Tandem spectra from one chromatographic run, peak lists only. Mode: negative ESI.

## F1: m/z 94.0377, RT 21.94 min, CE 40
66.0347 8
75.9902 2
76.9699 51
94.0377 100

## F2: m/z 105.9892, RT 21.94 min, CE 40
59.9963 50
64.0191 38
65.0143 44
78.9589 100
105.9897 6

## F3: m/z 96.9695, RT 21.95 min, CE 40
78.9590 100
96.9693 17

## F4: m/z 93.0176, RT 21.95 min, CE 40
65.0396 37
73.0114 55
74.9907 100
76.9875 56

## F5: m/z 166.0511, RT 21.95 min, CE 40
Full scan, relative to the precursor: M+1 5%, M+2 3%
68.9956 11
79.9573 53
80.9651 3
150.0093 3
166.0540 100

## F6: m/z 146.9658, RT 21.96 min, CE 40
61.9881 100

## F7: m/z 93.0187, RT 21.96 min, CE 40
65.0395 31
73.0114 46
74.9907 100
76.9875 61

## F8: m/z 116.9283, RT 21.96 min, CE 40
100.9258 100

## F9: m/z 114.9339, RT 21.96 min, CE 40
55.9198 1
59.0422 1
71.0501 7
88.0676 1
97.9312 23
114.9340 100

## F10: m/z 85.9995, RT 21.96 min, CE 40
57.9580 3
85.9995 100

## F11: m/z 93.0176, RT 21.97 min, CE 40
65.0396 33
73.0114 59
74.9906 100
76.9875 77

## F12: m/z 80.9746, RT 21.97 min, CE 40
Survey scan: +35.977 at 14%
62.9639 7
78.9589 100
80.9745 100

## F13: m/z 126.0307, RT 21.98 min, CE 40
55.0297 24
72.9218 12
126.0307 100

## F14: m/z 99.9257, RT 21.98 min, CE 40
58.0295 23
80.5284 2
99.9257 100

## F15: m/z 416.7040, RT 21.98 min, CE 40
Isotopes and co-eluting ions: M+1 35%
116.9283 34
199.8507 42
216.8537 100
234.2549 6
244.1579 6
375.8398 7

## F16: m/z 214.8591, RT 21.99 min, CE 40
114.9340 35
116.9284 40
197.8565 100
214.8592 75

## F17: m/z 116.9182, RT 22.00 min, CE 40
99.9257 100

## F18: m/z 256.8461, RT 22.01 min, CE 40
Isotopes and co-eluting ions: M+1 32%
116.9284 100
156.8938 4

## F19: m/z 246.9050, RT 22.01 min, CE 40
57.0840 3
117.9787 3
174.9702 4
246.9053 100

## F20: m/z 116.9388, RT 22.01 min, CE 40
99.9257 100

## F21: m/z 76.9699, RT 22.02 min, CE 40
59.9671 3
59.9850 5
76.9699 100

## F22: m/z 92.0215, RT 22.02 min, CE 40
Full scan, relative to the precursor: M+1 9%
60.9666 5
65.0143 15
74.9906 29
75.9901 100
75.9941 17
92.0211 12

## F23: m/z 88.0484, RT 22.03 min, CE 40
58.9462 15
88.0482 100

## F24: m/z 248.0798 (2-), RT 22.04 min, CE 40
62.4350 3
69.4500 3
79.9572 4
103.9324 3
176.9937 5
184.0017 74
184.5040 7
191.0093 6
232.4106 7
248.0798 100

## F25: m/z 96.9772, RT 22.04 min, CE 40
78.9589 100
96.9769 5

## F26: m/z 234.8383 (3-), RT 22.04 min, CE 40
177.0927 6
178.0997 5
190.8487 71
208.8602 20
220.1468 100
231.7323 5

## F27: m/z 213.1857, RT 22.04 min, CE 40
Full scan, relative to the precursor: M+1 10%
156.1716 4
213.1862 100

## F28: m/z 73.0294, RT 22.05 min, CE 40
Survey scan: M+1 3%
72.9929 1
73.0294 100

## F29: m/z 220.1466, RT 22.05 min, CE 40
116.9282 2
134.0693 1
148.0527 6
187.8548 1
202.8509 1
205.1231 27
220.1472 100

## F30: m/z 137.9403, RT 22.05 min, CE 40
108.0215 100
111.9374 22
137.9404 9

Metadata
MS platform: Thermo Q Exactive HF-X Orbitrap
Preparation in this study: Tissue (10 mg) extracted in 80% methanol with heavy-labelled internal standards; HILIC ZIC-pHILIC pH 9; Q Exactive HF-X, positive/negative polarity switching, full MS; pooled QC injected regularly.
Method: data-dependent MS/MS, negative mode
Run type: pooled QC
Sample: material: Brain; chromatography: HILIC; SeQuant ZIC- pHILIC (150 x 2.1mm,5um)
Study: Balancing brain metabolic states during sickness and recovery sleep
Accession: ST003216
